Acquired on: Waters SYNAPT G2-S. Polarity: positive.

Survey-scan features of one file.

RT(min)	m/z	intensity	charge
1.79	272.9471	2.0e3	-
1.79	233.9130	1.6e3	-
1.79	191.9423	1.3e3	-
1.79	226.9356	1.1e3	-
1.81	348.8644	2.1e3	-
1.81	240.8870	1.8e3	-
1.81	327.2224	1.4e3	-
1.81	231.9079	1.4e3	-
1.81	302.8552	1.4e3	-
1.81	134.9963	1.1e3	-
1.84	240.9268	1.6e3	-
1.84	264.8726	1.4e3	-
1.84	590.8214	1.3e3	-
1.84	411.3983	1.2e3	-
1.86	196.9204	1.3e3	-
1.88	384.8558	1.3e3	-
1.91	177.0916	1.0e3	-
